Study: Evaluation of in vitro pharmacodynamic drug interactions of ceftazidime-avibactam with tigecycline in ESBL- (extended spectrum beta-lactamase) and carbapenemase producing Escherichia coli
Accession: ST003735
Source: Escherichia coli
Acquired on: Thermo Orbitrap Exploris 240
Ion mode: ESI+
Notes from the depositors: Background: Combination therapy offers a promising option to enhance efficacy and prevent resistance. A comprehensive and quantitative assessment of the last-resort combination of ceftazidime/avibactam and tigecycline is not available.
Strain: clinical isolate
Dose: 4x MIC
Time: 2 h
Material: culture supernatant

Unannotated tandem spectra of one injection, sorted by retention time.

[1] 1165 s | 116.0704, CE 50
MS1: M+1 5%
1) 70.065/100
2) 116.070/22

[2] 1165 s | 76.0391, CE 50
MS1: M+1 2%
1) 59.068/25
2) 76.039/100

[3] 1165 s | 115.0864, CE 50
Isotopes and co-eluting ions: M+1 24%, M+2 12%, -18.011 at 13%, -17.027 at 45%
1) 70.065/100
2) 115.086/11

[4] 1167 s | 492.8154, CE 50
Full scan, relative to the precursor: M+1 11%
1) 54.250/46
2) 102.884/46
3) 116.217/44
4) 151.641/62
5) 228.425/100
6) 244.059/47
7) 395.204/57

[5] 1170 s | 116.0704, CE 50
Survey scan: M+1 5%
1) 70.065/100
2) 116.070/22

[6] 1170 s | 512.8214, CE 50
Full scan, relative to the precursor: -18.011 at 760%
1) 57.030/28
2) 57.169/28
3) 60.666/29
4) 114.814/27
5) 118.740/28
6) 124.609/29
7) 228.416/100
8) 276.589/29
9) 314.621/31

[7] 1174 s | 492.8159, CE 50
1) 68.134/31
2) 74.520/30
3) 79.486/28
4) 194.235/31
5) 228.423/100

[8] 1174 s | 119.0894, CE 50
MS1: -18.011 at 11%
1) 72.081/47
2) 73.084/100
3) 91.054/35
4) 103.055/25

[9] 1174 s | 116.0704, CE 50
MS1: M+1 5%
1) 70.065/100
2) 116.070/22

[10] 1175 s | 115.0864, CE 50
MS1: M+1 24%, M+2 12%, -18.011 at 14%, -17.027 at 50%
1) 70.065/100
2) 97.076/3
3) 115.087/11

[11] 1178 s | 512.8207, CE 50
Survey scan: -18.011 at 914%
1) 72.993/33
2) 80.607/39
3) 88.941/33
4) 115.283/28
5) 151.623/29
6) 152.197/34
7) 228.405/100
8) 228.436/57

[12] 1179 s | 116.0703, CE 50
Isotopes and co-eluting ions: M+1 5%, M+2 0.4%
1) 70.065/100
2) 116.070/22

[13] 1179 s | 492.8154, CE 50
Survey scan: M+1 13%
1) 65.006/31
2) 66.601/36
3) 109.220/29
4) 133.364/40
5) 135.968/38
6) 143.435/38
7) 160.726/35
8) 228.399/47
9) 228.426/100
10) 466.258/36

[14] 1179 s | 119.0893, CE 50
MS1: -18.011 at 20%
1) 40.929/25
2) 56.049/34
3) 72.080/38
4) 73.084/100

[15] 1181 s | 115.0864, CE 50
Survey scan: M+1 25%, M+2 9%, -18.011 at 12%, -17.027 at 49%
1) 70.065/100
2) 115.087/8

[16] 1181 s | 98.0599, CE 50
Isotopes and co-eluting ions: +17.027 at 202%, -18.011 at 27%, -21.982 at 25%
1) 70.065/100
2) 98.060/35

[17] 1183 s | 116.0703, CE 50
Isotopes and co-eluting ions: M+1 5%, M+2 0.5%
1) 70.065/100
2) 116.070/23

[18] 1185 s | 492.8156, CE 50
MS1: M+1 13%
1) 82.732/31
2) 112.219/29
3) 168.829/31
4) 194.112/30
5) 228.422/100
6) 238.770/31

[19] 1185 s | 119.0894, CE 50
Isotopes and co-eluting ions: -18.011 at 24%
1) 45.018/24
2) 73.084/100
3) 115.992/25

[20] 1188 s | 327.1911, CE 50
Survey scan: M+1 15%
1) 55.662/24
2) 72.181/28
3) 114.055/40
4) 187.151/27
5) 228.424/100

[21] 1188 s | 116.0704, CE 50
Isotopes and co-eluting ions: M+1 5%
1) 70.065/100
2) 116.070/24

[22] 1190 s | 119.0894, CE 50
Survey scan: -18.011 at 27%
1) 73.084/100
2) 74.508/25
3) 83.250/24
4) 83.714/26

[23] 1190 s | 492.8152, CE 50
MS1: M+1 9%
1) 58.691/26
2) 82.281/22
3) 82.443/21
4) 110.376/18
5) 228.405/100
6) 228.436/49
7) 405.061/21

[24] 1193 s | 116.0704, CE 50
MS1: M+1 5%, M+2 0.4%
1) 70.065/100
2) 116.070/24

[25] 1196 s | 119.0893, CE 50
1) 45.580/20
2) 54.909/17
3) 66.421/19
4) 72.081/22
5) 72.209/17
6) 73.084/100

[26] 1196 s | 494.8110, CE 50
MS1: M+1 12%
1) 121.907/55
2) 182.008/55
3) 238.081/74
4) 318.793/100

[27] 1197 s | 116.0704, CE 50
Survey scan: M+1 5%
1) 70.065/100
2) 116.070/23

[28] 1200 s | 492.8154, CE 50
1) 59.151/32
2) 60.463/28
3) 61.711/30
4) 63.018/27
5) 72.272/29
6) 86.181/28
7) 90.255/27
8) 92.754/31
9) 176.704/33
10) 228.388/35
11) 228.412/100
12) 332.917/29
